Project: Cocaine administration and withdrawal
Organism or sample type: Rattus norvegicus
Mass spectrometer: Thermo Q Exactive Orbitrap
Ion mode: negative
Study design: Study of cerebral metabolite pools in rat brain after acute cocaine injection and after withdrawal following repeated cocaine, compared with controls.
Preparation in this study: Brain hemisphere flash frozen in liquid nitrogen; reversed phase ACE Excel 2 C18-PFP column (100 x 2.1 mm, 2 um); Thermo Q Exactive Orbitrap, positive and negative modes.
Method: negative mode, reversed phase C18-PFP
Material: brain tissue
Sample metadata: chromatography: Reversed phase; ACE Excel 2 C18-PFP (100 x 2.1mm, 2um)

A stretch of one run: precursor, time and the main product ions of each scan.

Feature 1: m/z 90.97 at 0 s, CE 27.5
58.90 5
70.99 7
88.89 3
90.88 100

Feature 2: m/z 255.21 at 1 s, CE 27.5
113.77 3
136.85 3
141.10 3
180.56 9
192.20 5
193.15 9
211.05 14
226.37 4
227.03 3
232.04 4
232.84 3
236.32 17
237.00 100
237.88 15
240.08 3
245.23 5
246.97 23
255.33 34

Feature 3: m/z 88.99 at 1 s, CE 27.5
71.05 1
86.95 1
88.97 100

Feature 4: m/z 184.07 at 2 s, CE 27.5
89.02 16
101.15 13
109.12 4
113.03 6
124.17 7
125.08 5
132.37 6
139.07 100
140.15 37
141.08 27
142.30 9
148.22 3
153.12 10
155.14 12
164.83 61
165.99 37
167.05 12
168.88 9

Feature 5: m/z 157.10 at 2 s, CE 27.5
83.11 1
100.82 1
111.03 2
112.18 2
113.03 6
113.96 1
125.00 2
126.90 1
127.90 1
129.12 2
139.01 10
156.96 100

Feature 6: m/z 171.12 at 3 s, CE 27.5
75.12 2
96.97 2
98.97 1
100.03 1
101.00 3
108.97 1
112.98 1
115.00 1
125.15 8
125.89 2
127.11 25
128.14 2
141.89 1
142.96 1
152.26 4
153.03 11
154.22 2
171.02 100

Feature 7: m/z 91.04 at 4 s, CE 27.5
58.94 2
70.97 7
88.95 5
90.98 100

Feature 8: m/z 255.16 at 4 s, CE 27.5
98.81 3
137.08 4
159.18 8
182.06 3
192.25 12
193.23 3
199.01 3
211.07 35
225.19 2
228.70 10
232.96 7
233.98 16
235.97 13
237.06 100
237.88 26
240.11 3
245.93 25
254.88 72

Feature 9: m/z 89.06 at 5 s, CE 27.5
71.04 1
88.98 100

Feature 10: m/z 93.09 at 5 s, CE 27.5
92.87 100

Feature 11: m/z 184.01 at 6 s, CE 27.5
56.91 8
68.92 15
71.19 7
89.03 57
101.24 16
107.02 23
109.01 5
110.57 5
126.27 5
127.08 9
138.98 75
140.00 23
141.12 8
143.15 6
155.04 45
156.29 5
164.98 100
166.10 30

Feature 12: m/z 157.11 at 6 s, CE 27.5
60.95 1
98.96 1
101.09 1
111.08 2
113.05 6
114.04 1
117.10 1
139.09 6
141.58 1
148.48 1
155.59 2
157.04 100

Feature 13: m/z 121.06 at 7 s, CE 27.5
76.95 5
93.05 1
120.94 100

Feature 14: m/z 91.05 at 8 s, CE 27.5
58.97 5
71.01 8
74.99 1
89.11 3
90.94 100

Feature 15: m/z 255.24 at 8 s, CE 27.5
171.22 3
179.13 2
194.12 2
210.94 22
223.87 6
235.89 15
236.87 100
237.97 17
245.95 19
246.88 17
254.92 48

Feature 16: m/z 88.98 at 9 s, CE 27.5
87.91 9
88.91 100

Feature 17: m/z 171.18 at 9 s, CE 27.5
59.94 1
74.96 3
83.20 1
96.02 1
99.16 2
109.99 3
125.22 2
126.12 9
126.96 27
128.13 4
130.17 1
142.96 2
151.96 14
152.99 35
153.99 7
171.20 100

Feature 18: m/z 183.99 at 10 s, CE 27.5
57.07 6
71.08 3
89.00 41
92.04 4
93.23 2
96.81 3
109.01 3
112.84 10
120.97 4
124.90 6
139.01 100
140.09 10
151.06 3
155.16 25
156.16 7
165.05 49
166.06 18
168.00 3

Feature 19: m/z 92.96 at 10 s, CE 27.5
92.87 100

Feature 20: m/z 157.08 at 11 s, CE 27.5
110.85 3
112.84 8
113.96 1
116.78 2
128.06 1
139.00 4
155.12 1
157.10 100

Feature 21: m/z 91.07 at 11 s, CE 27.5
58.99 7
70.97 8
89.04 4
90.95 100

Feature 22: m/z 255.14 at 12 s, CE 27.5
128.15 5
133.97 2
183.68 4
211.13 8
226.28 10
236.19 19
237.01 100
238.04 9
243.06 5
245.58 11
246.23 3
255.17 51

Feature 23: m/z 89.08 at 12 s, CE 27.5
87.98 9
88.99 100

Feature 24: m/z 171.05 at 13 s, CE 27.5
86.90 1
95.02 1
108.87 1
125.12 9
126.22 7
127.13 30
141.01 2
142.21 2
142.87 1
152.04 3
152.97 23
171.09 100

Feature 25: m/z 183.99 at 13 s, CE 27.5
56.85 5
87.09 3
89.04 8
92.07 3
93.12 3
101.04 3
109.07 13
112.14 13
121.06 5
122.99 9
124.96 4
128.10 4
139.08 100
140.02 11
152.96 4
155.10 5
165.24 25
167.04 8

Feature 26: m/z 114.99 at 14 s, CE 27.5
70.98 3
96.83 4
114.94 100

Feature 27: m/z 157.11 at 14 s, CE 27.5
97.01 1
98.86 1
112.13 1
113.07 7
114.11 1
127.97 1
138.83 7
157.02 100

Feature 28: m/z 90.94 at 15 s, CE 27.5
58.99 6
71.00 9
88.89 3
91.03 100

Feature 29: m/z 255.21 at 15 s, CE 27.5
111.67 4
115.14 6
192.42 8
211.04 13
222.90 3
227.23 6
228.23 4
232.99 4
234.00 4
236.09 15
236.91 100
238.05 6
240.24 2
246.24 13
246.97 3
251.04 3
255.03 79

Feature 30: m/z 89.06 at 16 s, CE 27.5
88.03 8
88.94 100

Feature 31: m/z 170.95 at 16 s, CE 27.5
59.11 2
72.92 1
74.80 1
78.94 1
97.14 1
111.11 1
111.89 1
112.85 1
123.96 1
125.07 5
126.43 6
127.06 26
135.09 2
141.16 1
150.88 1
152.00 4
153.03 17
170.91 100

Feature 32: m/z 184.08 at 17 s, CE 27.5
69.04 8
72.81 11
89.15 53
92.17 8
108.91 12
111.03 10
112.10 15
121.24 18
122.96 19
124.05 9
127.03 17
138.17 36
139.09 100
140.03 27
141.12 34
153.09 10
157.09 8
164.95 54

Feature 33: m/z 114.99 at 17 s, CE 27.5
70.96 2
97.06 2
114.94 100

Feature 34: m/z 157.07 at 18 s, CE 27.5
95.04 1
99.11 2
100.82 1
111.08 2
112.18 2
112.96 6
114.13 1
125.02 2
127.14 3
137.96 1
138.96 10
140.13 3
157.03 100

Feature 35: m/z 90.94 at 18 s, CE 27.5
58.97 6
70.89 7
89.01 5
90.92 100

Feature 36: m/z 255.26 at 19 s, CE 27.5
127.21 2
133.96 2
192.24 3
194.10 2
210.97 20
227.20 2
236.84 100
237.73 5
238.58 8
240.22 2
245.05 5
246.12 3
246.99 3
255.12 25

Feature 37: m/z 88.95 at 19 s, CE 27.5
59.05 1
88.89 100

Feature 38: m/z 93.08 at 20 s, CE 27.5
92.89 100

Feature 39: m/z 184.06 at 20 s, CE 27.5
57.08 16
69.05 5
87.04 5
88.91 69
101.15 18
109.16 10
135.84 5
139.11 100
140.06 14
141.14 10
148.95 9
151.71 9
152.92 8
155.10 15
163.08 5
164.96 56
166.10 29
167.07 25

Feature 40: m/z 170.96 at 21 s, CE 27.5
59.07 1
83.08 1
89.25 1
108.92 1
113.11 2
124.16 1
125.04 5
125.86 3
127.05 16
139.18 1
141.17 2
151.97 4
153.07 18
171.11 100

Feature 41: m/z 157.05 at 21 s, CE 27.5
73.07 1
84.98 1
95.08 1
97.08 1
100.93 1
109.95 1
111.07 1
112.96 4
113.90 2
116.97 1
126.97 1
129.00 1
138.00 1
139.01 5
157.12 100

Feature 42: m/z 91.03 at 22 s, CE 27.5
59.02 6
70.79 8
88.89 5
90.96 100

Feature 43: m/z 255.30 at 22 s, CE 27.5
96.90 2
192.16 3
195.08 9
211.11 5
226.19 3
232.65 2
236.74 100
237.34 6
237.98 16
240.93 3
244.95 2
245.97 10
255.05 46

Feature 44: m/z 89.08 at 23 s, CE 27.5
87.99 9
88.88 100

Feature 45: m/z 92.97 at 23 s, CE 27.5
92.99 100

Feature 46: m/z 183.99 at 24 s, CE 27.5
57.13 7
68.82 9
85.95 4
88.87 90
101.06 16
108.87 27
121.92 5
123.44 9
124.88 5
126.09 20
132.99 4
137.05 6
139.09 100
139.98 39
153.12 8
154.99 17
165.12 87
168.15 7

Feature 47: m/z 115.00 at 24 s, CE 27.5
58.98 1
70.97 1
74.94 1
85.12 1
96.84 2
114.81 100

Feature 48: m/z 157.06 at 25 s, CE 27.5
96.95 2
110.94 3
112.17 1
112.92 5
116.99 2
128.09 2
128.98 2
137.98 1
139.02 8
140.05 1
156.98 100

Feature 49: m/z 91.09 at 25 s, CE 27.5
58.99 5
71.05 6
88.92 4
90.95 100

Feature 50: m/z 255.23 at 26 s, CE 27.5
195.13 2
208.09 3
209.98 2
210.91 14
228.20 3
236.12 30
236.89 100
237.94 16
245.99 7
255.43 22

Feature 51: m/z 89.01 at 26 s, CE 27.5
87.87 5
88.90 100

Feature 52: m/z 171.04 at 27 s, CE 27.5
74.88 2
81.14 1
97.20 2
101.04 1
108.98 1
110.91 2
125.08 4
126.29 5
127.03 20
142.88 1
149.90 1
151.88 5
153.09 14
153.99 1
171.05 100

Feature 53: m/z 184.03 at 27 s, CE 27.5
57.09 7
88.86 20
92.22 8
93.10 8
96.08 7
97.09 19
101.05 10
111.16 26
113.02 8
139.05 100
139.70 7
141.00 20
155.09 15
165.09 62
165.95 12
169.13 7
170.95 11
183.99 16

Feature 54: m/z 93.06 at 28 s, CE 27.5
92.88 100

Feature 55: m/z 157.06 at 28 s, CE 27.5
57.08 1
87.00 1
100.92 2
111.04 2
112.02 2
113.01 9
114.23 2
128.98 1
137.86 1
139.03 3
157.06 100

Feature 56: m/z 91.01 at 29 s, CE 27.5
59.02 5
71.01 7
88.95 5
90.93 100

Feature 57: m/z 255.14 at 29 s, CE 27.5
137.17 2
169.35 3
191.36 3
210.94 5
226.99 5
231.82 3
236.15 18
236.81 100
237.81 6
241.74 3
245.12 6
245.77 8
246.40 4
255.14 61

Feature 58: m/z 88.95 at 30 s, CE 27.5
87.86 3
88.87 100

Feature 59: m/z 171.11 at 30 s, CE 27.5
85.10 1
86.99 1
97.88 1
111.16 3
124.89 3
126.35 5
127.13 25
127.92 1
138.97 1
151.96 2
153.01 25
153.86 1
155.14 1
171.08 100

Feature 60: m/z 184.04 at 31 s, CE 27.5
57.94 7
69.01 20
86.85 11
89.02 100
111.16 16
112.11 15
112.91 18
124.73 17
137.26 8
139.01 96
140.03 12
141.26 15
146.98 11
153.04 19
155.08 8
164.94 58
166.11 11
167.02 17

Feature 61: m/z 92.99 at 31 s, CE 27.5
91.76 2
92.95 100

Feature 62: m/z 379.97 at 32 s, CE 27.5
158.93 9
176.85 3
180.99 3
278.72 2
281.99 100
283.07 7
292.11 6
317.03 3
335.05 4
336.06 13
360.91 4
361.97 7

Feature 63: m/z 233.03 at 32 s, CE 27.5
126.90 2
144.90 100
170.97 18
214.89 6

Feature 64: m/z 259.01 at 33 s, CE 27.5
241.09 100

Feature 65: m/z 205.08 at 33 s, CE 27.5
124.92 100
125.92 4
159.95 2
161.05 7
187.02 65
188.00 2

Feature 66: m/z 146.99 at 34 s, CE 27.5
101.92 4
129.00 100
147.00 7

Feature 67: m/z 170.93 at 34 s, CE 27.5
78.87 100
126.98 32
152.98 4
170.95 9

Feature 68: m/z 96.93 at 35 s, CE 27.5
78.93 1
96.87 100

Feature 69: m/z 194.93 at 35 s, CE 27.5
96.85 3
177.02 100

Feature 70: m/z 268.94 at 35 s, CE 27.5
170.93 100
250.97 3

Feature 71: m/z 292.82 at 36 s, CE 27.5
194.90 100

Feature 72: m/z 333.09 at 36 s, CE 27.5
152.96 100
154.02 3
171.08 2
241.04 67
242.05 3

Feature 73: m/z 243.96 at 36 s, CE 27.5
96.87 100
146.01 40
167.94 3
180.45 6
181.76 84
197.10 3
198.20 4
199.49 69

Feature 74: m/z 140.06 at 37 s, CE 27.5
78.86 100
139.90 43
